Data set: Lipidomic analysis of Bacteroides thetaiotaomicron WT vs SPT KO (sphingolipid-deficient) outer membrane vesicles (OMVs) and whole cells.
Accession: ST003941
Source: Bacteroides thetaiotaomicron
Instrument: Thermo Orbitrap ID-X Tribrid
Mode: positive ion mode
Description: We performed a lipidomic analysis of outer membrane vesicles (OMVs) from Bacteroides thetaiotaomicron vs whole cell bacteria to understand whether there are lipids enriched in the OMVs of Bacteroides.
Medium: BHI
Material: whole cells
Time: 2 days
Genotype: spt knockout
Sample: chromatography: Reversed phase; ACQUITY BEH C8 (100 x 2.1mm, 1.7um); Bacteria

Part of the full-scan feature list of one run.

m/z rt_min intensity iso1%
1072.308 10.19 1.2e5 94
589.517 10.20 5.3e4 -
470.840 10.25 8.8e4 -
416.868 10.25 5.9e4 -
763.465 10.25 5.1e4 -
538.828 10.29 6.2e4 -
1191.781 10.33 5.5e4 83
1186.826 10.34 2.3e5 81
698.255 10.35 2.2e5 56
442.868 10.35 1.3e5 -
744.593 10.38 8.8e4 51
749.548 10.39 1.4e5 51
214.918 10.40 2.1e5 -
1067.645 10.41 6.8e4 75
380.897 10.44 7.7e4 -
478.839 10.47 6.2e4 -
1013.306 10.48 5.4e4 75
922.291 10.49 6.7e4 78
1012.305 10.49 5.0e4 -
1008.742 10.52 3.0e5 68
1046.688 10.52 5.4e4 77
298.894 10.53 1.1e5 -
402.853 10.53 8.0e4 -
868.706 10.54 8.8e4 62
793.496 10.54 5.0e4 -
792.498 10.56 1.1e5 -
1146.326 10.57 1.0e5 102
617.548 10.57 5.9e4 -
786.540 10.57 5.2e4 -
464.823 10.57 6.7e4 -
791.496 10.58 2.0e5 -
532.811 10.62 6.7e4 -
555.511 10.63 6.6e4 55
731.438 10.64 6.1e4 -
861.652 10.65 6.5e4 -
863.668 10.66 1.8e5 62
858.713 10.66 9.7e4 63
667.446 10.67 8.5e4 47
374.880 10.67 8.3e4 -
899.748 10.69 4.8e4 -
882.722 10.70 2.6e5 61
689.428 10.70 2.4e5 53
292.877 10.71 7.3e4 -
360.865 10.74 1.1e5 -
864.700 10.81 1.2e5 -
875.668 10.81 1.0e5 84
872.728 10.81 2.4e5 75
805.512 10.81 7.2e4 -
893.658 10.81 6.8e4 62
865.703 10.83 8.4e4 36
952.301 10.84 5.2e4 82
772.274 10.85 1.4e5 58
230.907 10.85 5.6e4 -
334.865 10.86 8.3e4 -
913.764 10.86 6.4e4 62
934.685 10.87 5.1e4 51
445.842 10.87 4.8e4 -
1086.323 10.89 6.2e4 87
996.309 10.91 6.0e4 73
739.542 10.91 5.9e4 67
1220.345 10.93 8.1e4 113
356.352 10.95 2.1e5 -
1203.873 10.95 8.1e4 -
485.857 10.99 5.4e4 -
910.753 10.99 1.1e5 69
1204.877 11.00 5.5e4 -
425.215 11.01 1.4e5 -
759.648 11.04 8.8e4 52
754.692 11.04 6.0e4 60
214.918 11.08 2.8e5 -
357.356 11.08 5.7e4 -
1217.889 11.10 1.7e5 72
1239.871 11.10 5.1e4 -
403.233 11.11 7.2e4 -
730.756 11.11 5.0e4 47
414.322 11.12 1.1e5 -
1234.916 11.12 8.5e4 -
502.374 11.13 9.7e4 -
474.884 11.14 1.2e5 -
723.509 11.14 6.9e4 -
546.400 11.14 5.7e4 -
1235.919 11.14 4.8e4 -
370.295 11.15 7.4e4 -
397.295 11.16 6.5e4 -
600.798 11.16 6.4e4 -
518.854 11.18 4.8e4 -
466.374 11.18 5.2e4 -
640.813 11.19 7.3e4 -
768.708 11.20 1.0e5 60
366.882 11.20 1.0e5 -
232.928 11.20 5.5e4 -
590.426 11.20 4.8e4 -
709.493 11.20 1.3e5 58
774.667 11.20 6.2e4 -
931.730 11.21 1.2e5 68
504.838 11.21 8.7e4 -
510.855 11.21 8.5e4 -
926.775 11.21 7.5e4 60
785.663 11.21 4.8e4 -
428.852 11.23 1.7e5 -
773.663 11.24 1.1e5 -
773.485 11.25 1.4e5 63
768.530 11.26 1.1e5 -
564.827 11.26 8.3e4 33
459.351 11.26 5.2e4 -
262.923 11.26 8.5e4 -
1295.365 11.27 9.9e4 89
1294.364 11.27 7.2e4 -
1160.342 11.27 4.9e4 105
232.928 11.27 5.4e4 -
392.881 11.28 1.7e5 -
769.532 11.28 6.4e4 -
458.348 11.29 1.6e5 -
1248.931 11.29 1.0e5 -
226.952 11.29 8.4e4 -
1070.328 11.29 7.0e4 77
1253.887 11.29 6.6e4 -
1270.855 11.29 5.2e4 -
846.293 11.30 4.8e4 -
1231.905 11.31 2.3e5 73
708.801 11.31 6.0e4 -
668.785 11.31 5.2e4 -
496.839 11.32 1.1e5 -
1269.852 11.32 6.7e4 -
806.724 11.32 5.0e4 67
811.679 11.32 4.9e4 -
635.430 11.33 6.4e4 93
793.590 11.33 8.0e4 53
1254.889 11.33 5.9e4 -
762.773 11.33 5.7e4 -
940.791 11.34 1.6e5 71
1249.935 11.34 6.8e4 44
945.746 11.35 2.6e5 73
961.719 11.35 5.0e4 -
943.730 11.35 8.3e4 87
434.869 11.35 8.0e4 -
782.723 11.36 1.1e5 -
799.679 11.37 8.2e4 55
794.724 11.37 7.6e4 68
276.938 11.37 6.7e4 -
426.856 11.37 5.0e4 -
413.266 11.37 4.8e4 -
787.679 11.37 1.4e5 53
460.868 11.38 1.4e5 -
783.727 11.39 6.7e4 -
475.297 11.39 5.5e4 -
406.896 11.39 1.6e5 -
232.928 11.41 5.6e4 -
578.843 11.41 5.4e4 -
490.822 11.41 1.3e5 -
863.536 11.41 9.2e4 79
784.733 11.42 3.2e5 52
1188.882 11.44 7.6e4 42
528.856 11.44 6.3e4 -
620.780 11.44 7.8e4 -
1204.905 11.45 6.2e4 81
832.741 11.45 5.0e4 -
824.743 11.46 7.8e4 -
875.668 11.46 1.2e5 49
870.712 11.46 7.2e4 -
1187.879 11.47 9.6e4 -
825.694 11.47 8.0e4 65
820.739 11.47 7.5e4 69
539.829 11.47 4.8e4 -
1070.315 11.48 5.0e4 -
282.204 11.49 1.9e5 -
558.810 11.49 1.4e5 -
642.939 11.49 6.7e4 -
1070.601 11.49 6.0e4 -
1245.921 11.50 2.7e5 -
808.739 11.50 5.4e4 70
572.826 11.50 8.3e4 -
813.695 11.51 8.6e4 -
823.579 11.51 6.9e4 54
642.438 11.52 7.2e4 -
232.928 11.52 6.0e4 -
1262.947 11.53 1.0e5 74
1246.924 11.54 1.9e5 46
801.695 11.54 1.9e5 54
796.739 11.54 1.6e5 66
1267.902 11.54 8.1e4 71
1283.867 11.55 8.6e4 71
877.726 11.56 9.1e4 -
789.689 11.56 7.4e4 52
688.768 11.58 9.2e4 -
1368.383 11.58 5.1e4 116
694.785 11.58 8.4e4 -
422.835 11.58 7.0e4 -
573.829 11.59 5.0e4 -
338.909 11.60 2.4e5 -
839.710 11.60 6.7e4 53
324.893 11.61 2.7e5 -
270.921 11.61 2.5e5 -
1236.361 11.61 6.2e4 -
834.756 11.61 6.1e4 69
600.817 11.62 5.0e4 -
1145.348 11.64 6.2e4 -
903.741 11.65 9.0e4 79
898.786 11.65 9.0e4 72
822.755 11.65 9.6e4 52
